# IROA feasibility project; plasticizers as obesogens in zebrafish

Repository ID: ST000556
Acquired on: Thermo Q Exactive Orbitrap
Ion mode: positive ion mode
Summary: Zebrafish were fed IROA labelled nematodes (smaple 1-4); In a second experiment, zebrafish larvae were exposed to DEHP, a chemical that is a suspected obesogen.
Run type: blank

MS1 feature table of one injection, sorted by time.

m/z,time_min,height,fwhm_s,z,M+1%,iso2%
110.522,15.86,1.9e4,2,-,-,-
702.206,15.86,1.7e4,2,-,-,-
372.102,15.87,2.1e4,15,-,-,-
196.151,15.87,1.9e4,2,-,-,-
460.245,15.88,1.6e4,2,-,-,-
102.535,15.88,2.4e4,3,-,-,-
998.292,15.88,2.3e4,7,-,-,-
184.985,15.88,3.2e4,52,-,-,-
702.215,15.88,1.8e4,5,-,-,-
97.076,15.89,7.3e4,28,-,-,-
111.117,15.89,1.8e4,4,-,-,-
183.137,15.89,1.6e4,4,-,-,-
83.056,15.89,3.0e4,2,-,-,-
113.071,15.89,2.6e4,1,-,-,-
81.520,15.90,3.7e4,1,-,-,-
100.510,15.90,1.7e4,4,-,-,-
197.189,15.90,1.6e4,5,-,-,-
83.041,15.90,3.8e4,4,-,-,-
289.214,15.90,1.9e4,3,-,-,-
102.535,15.91,2.5e4,5,-,-,-
110.522,15.91,2.2e4,10,-,-,-
81.520,15.92,3.4e4,1,-,-,-
998.280,15.92,2.2e4,2,-,-,-
90.507,15.93,2.9e4,4,-,-,-
83.056,15.93,2.6e4,1,-,-,-
90.976,15.93,1.2e5,10,-,-,-
377.230,15.94,1.8e4,3,-,-,-
399.214,15.94,1.8e4,3,-,-,-
394.256,15.95,1.6e4,3,-,-,-
99.531,15.96,1.0e5,54,-,-,-
113.071,15.96,2.7e4,1,-,-,-
81.521,15.96,3.7e4,3,-,-,-
84.058,15.96,4.9e4,3,-,-,-
111.522,15.97,2.9e4,3,-,-,-
299.256,15.97,1.9e4,4,-,-,-
123.079,15.98,3.9e4,1,-,-,-
113.071,15.98,3.2e4,1,-,-,-
126.103,15.98,2.6e4,3,-,-,-
107.060,15.98,1.8e4,3,-,-,-
163.098,15.98,1.7e4,2,-,-,-
90.526,15.99,8.5e4,5,-,-,-
998.279,15.99,1.9e4,3,-,-,-
81.520,15.99,3.3e4,2,-,-,-
85.076,16.00,1.0e5,2,-,-,-
102.535,16.00,2.4e4,2,-,-,-
87.092,16.00,2.0e4,6,-,-,-
90.507,16.00,2.8e4,2,-,-,-
71.085,16.01,1.9e4,3,-,-,-
108.517,16.02,1.8e4,4,-,-,-
185.115,16.03,2.7e4,63,-,-,-
102.535,16.03,2.0e4,2,-,-,-
111.519,16.03,1.7e4,3,-,-,-
259.189,16.04,5.2e4,3,-,-,-
123.079,16.04,3.3e4,1,-,-,-
81.520,16.04,3.2e4,3,-,-,-
241.215,16.04,2.1e4,6,-,-,-
169.159,16.04,1.6e4,18,-,-,-
85.076,16.04,9.7e4,1,-,-,-
360.309,16.04,4.4e4,4,1,22,-
139.111,16.04,2.7e4,5,-,-,-
998.293,16.04,2.4e4,11,-,-,-
346.295,16.04,2.4e4,3,-,-,-
87.092,16.04,2.0e4,1,-,-,-
83.080,16.04,3.7e4,8,-,-,-
101.097,16.04,1.6e4,8,-,-,-
84.058,16.05,5.2e4,4,-,-,-
102.535,16.06,2.4e4,1,-,-,-
102.068,16.06,1.8e4,3,-,-,-
85.076,16.07,9.7e4,1,-,-,-
83.056,16.07,3.0e4,3,-,-,-
90.526,16.08,7.9e4,6,-,-,-
71.085,16.08,1.9e4,2,-,-,-
237.221,16.08,1.8e4,4,-,-,-
239.236,16.08,3.2e4,4,-,-,-
81.520,16.08,2.7e4,5,-,-,-
255.231,16.09,8.5e4,4,1,18,-
250.086,16.09,1.8e4,3,-,-,-
128.107,16.09,1.7e4,1,-,-,-
74.060,16.09,1.3e5,4,-,-,-
389.266,16.10,7.9e4,3,1,23,-
429.261,16.10,4.2e4,3,1,25,-
83.040,16.10,3.6e4,9,-,-,-
102.535,16.10,2.2e4,4,-,-,-
213.185,16.10,1.9e4,4,-,-,-
379.236,16.11,1.9e4,3,-,-,-
90.976,16.11,1.2e5,10,-,-,-
84.058,16.11,4.6e4,3,-,-,-
80.948,16.12,8.7e4,5,-,-,-
111.522,16.12,2.9e4,9,-,-,-
113.071,16.12,3.2e4,2,-,-,-
87.092,16.12,2.6e4,3,-,-,-
107.060,16.12,2.0e4,3,-,-,-
433.992,16.13,4.9e4,3,-,-,-
90.507,16.13,2.6e4,6,-,-,-
410.229,16.13,2.2e4,47,-,-,-
311.257,16.14,1.9e4,32,-,-,-
71.085,16.14,1.7e4,4,-,-,-
422.291,16.14,5.0e4,3,1,28,-
364.343,16.14,1.8e4,3,-,-,-
405.262,16.15,2.3e4,5,-,-,-
427.243,16.15,4.9e4,3,1,24,-
123.079,16.15,3.6e4,1,-,-,-
126.102,16.15,2.0e4,6,-,-,-
83.080,16.16,3.5e4,13,-,-,-
111.522,16.16,2.4e4,2,-,-,-
89.507,16.16,2.0e4,3,-,-,-
630.193,16.16,1.7e4,6,-,-,-
998.283,16.17,2.1e4,5,-,-,-
352.340,16.17,4.0e4,34,-,-,-
80.948,16.18,8.5e4,3,-,-,-
113.017,16.18,2.6e4,29,-,-,-
102.535,16.18,2.6e4,4,-,-,-
97.076,16.19,6.7e4,15,-,-,-
83.056,16.19,2.7e4,12,-,-,-
85.076,16.19,1.3e5,1,-,-,-
94.065,16.20,4.4e4,22,-,-,-
342.298,16.20,5.7e4,122,-,-,-
90.526,16.21,7.6e4,5,-,-,-
434.001,16.21,4.3e4,5,1,29,-
81.520,16.21,3.3e4,5,-,-,-
448.244,16.21,1.7e4,22,-,-,-
90.507,16.21,3.3e4,5,-,-,-
111.522,16.22,2.6e4,2,-,-,-
344.314,16.22,1.6e4,5,-,-,-
80.948,16.22,8.5e4,6,-,-,-
84.058,16.22,4.2e4,1,-,-,-
81.520,16.22,3.1e4,4,-,-,-
242.263,16.22,1.8e4,4,-,-,-
111.522,16.23,2.6e4,2,-,-,-
84.058,16.24,4.6e4,2,-,-,-
281.247,16.24,3.1e4,4,1,25,-
102.055,16.24,2.5e4,72,-,-,-
71.085,16.24,1.6e4,6,-,-,-
453.242,16.25,1.0e5,99,-,-,-
329.327,16.25,2.1e4,43,-,-,-
102.535,16.25,1.8e4,2,-,-,-
225.221,16.25,1.7e4,17,-,-,-
702.216,16.25,3.8e4,7,-,-,-
238.252,16.25,2.6e4,3,-,-,-
123.080,16.26,2.6e4,2,-,-,-
85.076,16.27,1.0e5,1,-,-,-
197.226,16.27,1.7e4,4,-,-,-
90.507,16.28,2.7e4,5,-,-,-
111.522,16.28,2.7e4,9,-,-,-
704.208,16.28,2.0e4,6,-,-,-
74.060,16.28,1.2e5,9,-,-,-
102.535,16.28,2.6e4,2,-,-,-
777.232,16.28,1.6e4,7,-,-,-
411.211,16.29,5.5e4,103,-,-,-
84.058,16.29,4.6e4,3,-,-,-
703.213,16.29,2.5e4,7,-,-,-
776.226,16.29,1.9e4,13,-,-,-
122.924,16.29,1.6e4,7,-,-,-
83.040,16.30,3.5e4,8,-,-,-
81.520,16.30,2.3e4,1,-,-,-
102.535,16.31,2.0e4,2,-,-,-
464.362,16.31,1.9e4,21,-,-,-
722.577,16.31,2.6e4,32,-,-,-
412.217,16.31,1.6e4,8,-,-,-
434.985,16.32,1.7e4,2,-,-,-
85.076,16.33,1.2e5,1,-,-,-
446.339,16.33,6.3e4,23,-,-,-
81.520,16.33,3.3e4,6,-,-,-
98.071,16.33,2.6e4,43,-,-,-
463.361,16.33,7.6e4,24,-,-,-
113.071,16.33,3.3e4,2,-,-,-
107.060,16.33,1.7e4,5,-,-,-
84.058,16.34,5.3e4,2,-,-,-
90.507,16.34,2.5e4,4,-,-,-
102.535,16.36,2.3e4,3,-,-,-
469.318,16.37,3.0e4,19,-,-,-
84.057,16.37,4.2e4,1,-,-,-
83.056,16.37,2.5e4,2,-,-,-
282.279,16.38,2.6e4,7,-,-,-
851.251,16.38,2.4e4,21,-,-,-
454.241,16.38,2.2e4,48,-,-,-
483.290,16.38,1.9e4,23,-,-,-
102.535,16.38,1.8e4,3,-,-,-
90.976,16.39,1.3e5,16,-,-,-
468.320,16.39,1.2e5,23,-,-,-
85.076,16.39,7.3e4,1,-,-,-
84.057,16.39,4.6e4,2,-,-,-
433.979,16.39,3.9e4,4,-,-,-
90.526,16.39,7.1e4,15,-,-,-
83.081,16.39,2.7e4,3,-,-,-
367.336,16.40,2.0e4,48,-,-,-
83.080,16.42,3.5e4,9,-,-,-
852.251,16.42,2.0e4,23,-,-,-
85.076,16.43,8.4e4,1,-,-,-
90.507,16.43,2.2e4,7,-,-,-
102.535,16.43,1.6e4,1,-,-,-
84.058,16.43,4.5e4,2,-,-,-
427.242,16.43,2.8e4,5,1,27,-
405.262,16.44,3.6e4,6,1,28,-
99.512,16.44,3.9e4,38,-,-,-
422.292,16.44,3.3e4,5,-,-,-
490.392,16.44,2.4e4,18,-,-,-
102.535,16.44,1.9e4,1,-,-,-
84.057,16.44,4.4e4,1,-,-,-
998.288,16.47,2.5e4,17,-,-,-
393.199,16.48,7.0e4,92,-,-,-
179.070,16.48,5.6e4,3,1,8,-
84.058,16.49,4.4e4,2,-,-,-
434.481,16.49,3.7e4,5,-,-,-
291.195,16.49,3.1e4,3,-,-,-
74.060,16.50,1.3e5,11,-,-,-
87.092,16.50,1.8e4,2,-,-,-
102.535,16.50,2.1e4,5,-,-,-
101.044,16.50,1.6e4,10,-,-,-
83.041,16.51,3.4e4,10,-,-,-
123.079,16.51,3.0e4,1,-,-,-
702.216,16.51,1.8e4,6,1,65,55
83.081,16.52,2.6e4,3,-,-,-
108.518,16.53,1.8e4,5,-,-,-
84.058,16.54,4.7e4,2,-,-,-
102.535,16.55,1.9e4,3,-,-,-
97.076,16.55,6.6e4,15,-,-,-
111.522,16.56,2.8e4,12,-,-,-
477.306,16.56,1.8e4,19,-,-,-
84.058,16.57,4.1e4,2,-,-,-
81.520,16.57,3.2e4,4,-,-,-
328.324,16.57,2.3e4,21,-,-,-
197.153,16.57,1.6e4,50,-,-,-
434.001,16.58,3.8e4,2,1,35,-
156.600,16.58,2.0e4,36,-,-,-
81.520,16.59,2.9e4,3,-,-,-
115.573,16.59,2.5e4,50,-,-,-
85.076,16.59,6.9e4,1,-,-,-
499.287,16.59,1.6e4,12,-,-,-
171.099,16.60,2.9e4,74,-,-,-
84.057,16.60,5.0e4,2,-,-,-
104.070,16.61,1.9e4,59,-,-,-
97.076,16.61,6.9e4,4,-,-,-
90.526,16.62,7.3e4,13,-,-,-
102.535,16.62,2.1e4,4,-,-,-
436.340,16.63,1.0e5,6,1,26,-
803.544,16.63,1.9e4,5,-,-,-
167.033,16.64,5.8e4,6,-,-,-
71.085,16.64,4.9e4,6,-,-,-
449.337,16.64,3.0e4,7,1,36,-
113.132,16.64,2.8e4,7,-,-,-
111.522,16.64,2.3e4,6,-,-,-
97.076,16.64,6.6e4,2,-,-,-
429.240,16.65,4.5e4,7,1,35,-
415.271,16.65,3.7e4,6,-,-,-
83.056,16.65,2.3e4,5,-,-,-
632.564,16.65,1.7e4,8,1,62,24
190.050,16.65,3.1e4,6,-,-,-
433.986,16.65,3.0e4,9,-,-,-
89.506,16.65,2.7e4,9,-,-,-
403.361,16.65,1.6e4,6,-,-,-
98.512,16.65,7.9e4,74,-,-,-
422.327,16.65,4.4e4,6,-,-,-
335.221,16.65,3.1e4,4,-,-,-
81.520,16.66,3.5e4,5,-,-,-
419.314,16.66,2.4e4,25,-,-,-
227.237,16.67,1.6e4,5,-,-,-
84.058,16.68,5.0e4,4,-,-,-
434.456,16.68,2.0e4,4,-,-,-
402.357,16.69,4.7e4,6,-,-,-
102.535,16.69,2.3e4,4,-,-,-
594.155,16.69,2.1e4,3,-,-,-
445.120,16.70,1.0e5,4,-,-,-
446.120,16.70,4.9e4,4,-,-,-
593.159,16.70,3.5e4,3,-,-,-
291.195,16.70,2.9e4,3,-,-,-
447.117,16.70,2.8e4,4,1,33,-
179.070,16.70,2.6e4,3,-,-,-
649.124,16.70,2.5e4,3,1,53,43
656.227,16.70,2.5e4,3,1,65,49
355.069,16.70,2.3e4,3,-,-,-
642.210,16.70,3.0e4,3,1,59,45
224.063,16.70,2.1e4,3,-,-,-
297.081,16.70,1.7e4,5,-,-,-
611.165,16.71,1.7e4,2,1,46,-
81.520,16.73,3.9e4,7,-,-,-
72.081,16.74,4.9e4,18,-,-,-
383.330,16.74,2.5e4,40,-,-,-
117.102,16.74,2.1e4,33,-,-,-
255.231,16.75,2.2e4,2,-,-,-
80.948,16.75,1.1e5,21,-,-,-
111.522,16.75,2.1e4,9,-,-,-
702.214,16.76,2.2e4,11,-,-,-
94.045,16.77,2.5e4,24,-,-,-
89.506,16.77,2.4e4,6,-,-,-
213.111,16.77,2.4e4,34,-,-,-
431.319,16.78,2.0e4,8,-,-,-
90.526,16.79,6.8e4,9,-,-,-
83.056,16.79,2.2e4,4,-,-,-
107.967,16.80,8.9e4,76,-,-,-
109.124,16.80,3.0e4,22,-,-,-
109.022,16.80,2.2e4,23,-,-,-
481.332,16.80,2.0e4,14,-,-,-
223.884,16.80,2.2e4,23,-,-,-
247.116,16.80,1.9e4,24,-,-,-
706.586,16.80,1.7e4,23,-,-,-
476.378,16.80,1.6e4,14,-,-,-
560.470,16.80,1.6e4,14,-,-,-
778.233,16.81,2.8e4,7,1,47,-
90.507,16.81,1.9e4,11,-,-,-
141.071,16.82,2.4e4,21,-,-,-
335.221,16.83,2.9e4,3,-,-,-
89.506,16.83,2.6e4,2,-,-,-
74.096,16.83,9.7e4,64,-,-,-
721.573,16.83,8.2e4,23,-,-,-
998.296,16.84,3.3e4,3,-,-,-
226.180,16.84,2.3e4,3,-,-,-
94.065,16.85,8.3e4,25,-,-,-
144.113,16.85,2.5e4,29,-,-,-
132.531,16.85,1.9e4,8,-,-,-
104.107,16.85,8.8e4,27,1,10,-
111.541,16.85,2.0e4,20,-,-,-
145.076,16.85,1.9e4,16,-,-,-
83.056,16.85,1.9e4,2,-,-,-
81.520,16.86,4.1e4,2,-,-,-
131.533,16.86,3.8e4,69,-,-,-
284.909,16.86,1.7e4,15,-,-,-
72.081,16.86,7.3e4,15,-,-,-
123.091,16.87,1.2e5,27,-,-,-
177.113,16.87,6.4e4,56,-,-,-
102.535,16.87,3.3e4,10,-,-,-
226.951,16.88,1.1e5,31,-,-,-
141.102,16.88,4.5e4,40,-,-,-
158.964,16.88,4.3e4,33,-,-,-
122.096,16.88,3.9e4,17,-,-,-
998.281,16.88,3.3e4,10,-,-,-
352.897,16.88,1.8e4,23,-,-,-
331.206,16.88,1.8e4,19,-,-,-
294.938,16.88,1.7e4,17,-,-,-
199.180,16.88,2.6e4,72,-,-,-
179.063,16.88,1.9e4,18,-,-,-
80.948,16.89,1.2e5,14,-,-,-
74.096,16.89,1.0e5,9,-,-,-
700.591,16.89,4.6e4,25,1,36,-
136.112,16.89,1.6e4,17,-,-,-
432.237,16.89,1.6e4,17,-,-,-
130.061,16.89,4.3e4,74,-,-,-
206.893,16.89,4.3e4,24,-,-,-
100.112,16.89,4.2e4,33,-,-,-
123.055,16.90,1.6e4,4,-,-,-
82.945,16.90,4.7e4,73,-,-,-
81.520,16.90,4.0e4,5,-,-,-
182.985,16.90,3.5e4,24,-,-,-
110.522,16.90,3.0e4,19,-,-,-
437.193,16.90,1.9e4,17,-,-,-
165.925,16.91,2.6e4,40,-,-,-
354.284,16.91,1.6e4,22,-,-,-
111.522,16.91,1.9e4,8,-,-,-
759.220,16.91,1.6e4,20,-,-,-
998.295,16.92,3.1e4,2,-,-,-
144.055,16.92,1.7e4,21,-,-,-
101.045,16.93,2.7e4,17,-,-,-
415.211,16.93,2.2e4,55,-,-,-
216.922,16.93,1.1e5,28,-,-,-
289.177,16.93,4.9e4,33,1,18,-
702.216,16.93,2.9e4,5,1,72,58
147.053,16.93,2.1e4,25,-,-,-
84.058,16.94,4.4e4,18,-,-,-
102.128,16.94,3.0e4,23,-,-,-
111.066,16.95,1.0e5,22,-,-,-
108.081,16.95,7.6e4,19,1,10,-
139.097,16.95,3.1e4,20,-,-,-
83.081,16.95,3.0e4,9,-,-,-
83.056,16.95,2.3e4,4,-,-,-
122.924,16.95,2.0e4,26,-,-,-
135.091,16.95,1.8e4,15,-,-,-
100.076,16.96,3.4e4,34,-,-,-
722.576,16.96,3.8e4,25,-,-,-
162.102,16.96,2.7e4,12,-,-,-
217.105,16.96,1.8e4,41,-,-,-
90.526,16.97,6.7e4,5,-,-,-
133.076,16.97,4.5e4,19,-,-,-
137.107,16.97,3.1e4,17,-,-,-
101.097,16.97,2.8e4,24,-,-,-
158.096,16.97,2.0e4,26,-,-,-
167.118,16.97,1.8e4,19,-,-,-
312.192,16.97,1.8e4,22,-,-,-
314.779,16.97,1.6e4,16,-,-,-
81.520,16.97,3.9e4,3,-,-,-
207.123,16.97,3.4e4,32,-,-,-
195.122,16.97,1.9e4,28,-,-,-
927.263,16.97,1.8e4,4,-,-,-
147.091,16.98,2.7e4,17,-,-,-
166.116,16.98,2.3e4,32,-,-,-
288.192,16.98,1.9e4,15,-,-,-
120.081,16.98,1.7e4,14,-,-,-
167.100,16.98,8.1e4,109,-,-,-
218.919,16.98,3.8e4,29,-,-,-
196.864,16.98,3.6e4,25,-,-,-
208.890,16.98,2.8e4,25,-,-,-
850.252,16.98,2.7e4,17,-,-,-
150.127,16.98,2.6e4,20,-,-,-
397.237,16.98,2.6e4,7,-,-,-
758.219,16.98,2.1e4,19,-,-,-
122.547,16.99,1.1e5,21,-,-,-
230.140,16.99,7.7e4,58,-,-,-
776.228,16.99,4.3e4,5,1,65,-
781.183,16.99,1.6e4,15,-,-,-
249.184,16.99,2.5e4,2,-,-,-
103.955,16.99,2.1e4,25,-,-,-
